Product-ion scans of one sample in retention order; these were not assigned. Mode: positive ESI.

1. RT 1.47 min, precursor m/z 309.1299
Peak m/z;Abundance
51.0586;0.02
69.9791;0.02
85.0289;0.03
95.0497;0.03
97.0291;0.02
97.0659;0.03
99.0446;0.03
127.0406;0.03
137.0609;0.03
139.0408;0.03
153.0922;0.03
175.0403;0.02
181.0517;0.02
263.0948;0.03
286.9231;0.06
291.0907;0.04
291.1206;0.02
293.1048;0.03
293.1408;0.03
309.1289;1.00

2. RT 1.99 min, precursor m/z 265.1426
Peak m/z;Abundance
93.0698;0.09
95.0490;0.17
95.0855;0.07
99.0439;0.14
105.0698;0.15
109.0648;0.13
111.0440;0.40
119.0856;0.14
121.0648;0.10
121.1012;0.08
123.0804;0.07
131.0856;0.16
133.0647;0.12
145.1012;0.16
147.0804;0.26
149.0960;0.09
155.1064;0.08
159.0803;0.27
159.1165;0.17
161.0960;0.10
173.0960;0.12
173.1326;0.08
175.0753;0.31
187.0755;0.13
187.1118;0.18
189.0908;0.17
193.0860;0.51
194.0893;0.07
199.1146;0.07
201.1279;0.07
207.1010;0.07
211.1121;0.09
229.1223;0.09
247.1324;0.16
249.1115;0.50
265.1464;1.00

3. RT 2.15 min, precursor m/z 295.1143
Peak m/z;Abundance
71.0499;0.38
81.0700;0.76
83.0498;0.36
85.0291;0.35
93.0697;0.51
95.0491;0.61
95.0856;0.75
97.0656;0.37
99.0439;0.95
105.0709;0.36
107.0500;0.34
107.0865;0.51
109.0647;0.74
111.0808;0.46
113.9638;0.70
121.0662;0.44
123.0419;0.78
123.0817;0.47
125.0599;0.88
125.0963;0.66
127.0765;0.36
131.9759;0.35
133.0647;0.57
135.0821;0.38
137.0616;0.43
138.0549;0.83
149.0980;0.45
151.0770;0.37
163.1135;0.37
165.0564;0.33
167.0726;0.34
181.0854;0.47
191.1090;0.44
209.1172;0.97
231.0533;1.00
279.1259;0.46

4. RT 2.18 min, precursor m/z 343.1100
Peak m/z;Abundance
69.0343;0.04
81.0336;0.08
95.0490;0.05
97.1010;0.06
99.0440;0.05
125.0962;0.11
140.0468;0.06
153.0909;0.16
155.0104;0.05
155.0704;0.06
181.0495;1.00
182.0530;0.12
189.1121;0.09
227.1274;0.22
245.1374;0.09
307.0929;0.07
325.1009;0.04

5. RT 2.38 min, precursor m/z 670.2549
Peak m/z;Abundance
71.0502;0.11
113.0613;0.04
127.0773;0.18
131.0723;0.07
145.0518;0.04
145.0883;1.00
146.0917;0.07
157.0519;0.06
181.0526;0.06
191.0948;0.05
199.0640;0.05
223.0603;0.06
247.0643;0.05
257.1066;0.06
265.0753;0.08
275.1172;0.15

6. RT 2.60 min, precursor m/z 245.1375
Peak m/z;Abundance
55.0550;0.21
57.0343;0.21
67.0544;0.35
81.0700;0.31
83.0863;0.25
85.0656;0.16
93.0698;0.24
95.0855;0.30
97.1011;0.80
99.0439;0.25
107.0854;0.29
109.0659;0.19
109.1011;0.43
119.0868;0.22
121.1014;0.26
123.0820;0.15
124.0882;0.16
125.0610;0.15
125.0961;1.00
126.1010;0.15
135.0804;0.30
153.0926;0.15
159.0824;0.21
167.1067;0.29
171.1036;0.21
183.1017;0.38
187.0780;0.21
189.1121;0.79
193.0542;0.15
193.1222;0.30
202.0602;0.28
211.1328;0.33
214.0882;0.19
217.0855;0.28
227.1277;0.55
229.1465;0.15

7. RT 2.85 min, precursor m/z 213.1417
Peak m/z;Abundance
88.0755;0.01
129.0479;0.21
131.0272;0.05
145.0428;0.31
146.0435;0.02
147.0220;0.03
150.0628;0.01
167.0706;0.01
179.0997;0.06
195.1313;0.19
196.1336;0.03
197.1106;0.09
198.1131;0.01
213.1418;1.00

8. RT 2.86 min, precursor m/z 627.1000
Peak m/z;Abundance
137.0597;0.11
151.0410;0.08
151.0753;0.19
163.0760;0.04
169.0515;0.09
181.0495;1.00
182.0532;0.37
184.0733;0.15
189.0932;0.08
205.0501;0.06
213.1420;0.11
265.1478;0.09
280.9785;0.09
287.1263;0.12
313.1479;0.07
331.1525;0.20

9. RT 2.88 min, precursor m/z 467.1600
Peak m/z;Abundance
81.0336;0.06
85.0284;0.06
97.0283;0.05
99.0441;0.04
121.0284;1.00
122.0319;0.08
139.0390;0.24
153.0543;0.07
185.0811;0.20
265.0745;0.09
275.0907;0.05
283.0799;0.04

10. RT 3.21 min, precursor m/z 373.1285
Peak m/z;Abundance
59.0495;0.19
69.0701;0.21
81.0700;0.20
83.0492;0.14
83.0855;0.39
93.0698;0.15
95.0492;0.16
95.0854;0.17
97.0648;0.20
99.0439;0.40
101.0597;0.17
107.0854;0.15
109.0648;0.18
109.1011;0.17
111.0442;0.19
111.0804;0.28
123.0805;0.23
125.0597;0.18
125.0961;0.36
129.0546;0.17
135.0806;0.16
137.0600;0.18
143.0706;0.37
149.0963;0.14
151.0752;0.13
153.0911;0.21
165.0930;0.13
167.0699;0.16
167.1091;0.13
175.0968;0.16
209.1198;0.13
251.0702;0.22
295.0964;0.31
321.1744;0.13
339.1852;0.19
373.1270;1.00

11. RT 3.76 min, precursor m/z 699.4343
Peak m/z;Abundance
229.0745;0.07
269.1053;0.18
287.1157;0.05
333.1727;0.08
351.1834;0.13
369.1942;1.00
370.1974;0.21
387.2050;0.37
388.2082;0.09

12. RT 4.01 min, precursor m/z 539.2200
Peak m/z;Abundance
133.0665;0.07
137.0600;0.22
145.0286;0.26
163.0753;0.13
177.0548;1.00
178.0580;0.11
195.0656;0.14

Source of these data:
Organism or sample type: Homo sapiens
Acquired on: Q Exactive
Preparation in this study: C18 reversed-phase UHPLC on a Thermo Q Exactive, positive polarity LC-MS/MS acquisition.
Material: feces
Method: C18 RP-UHPLC, positive mode, Q Exactive
Study: ONR HumanStudy
Accession: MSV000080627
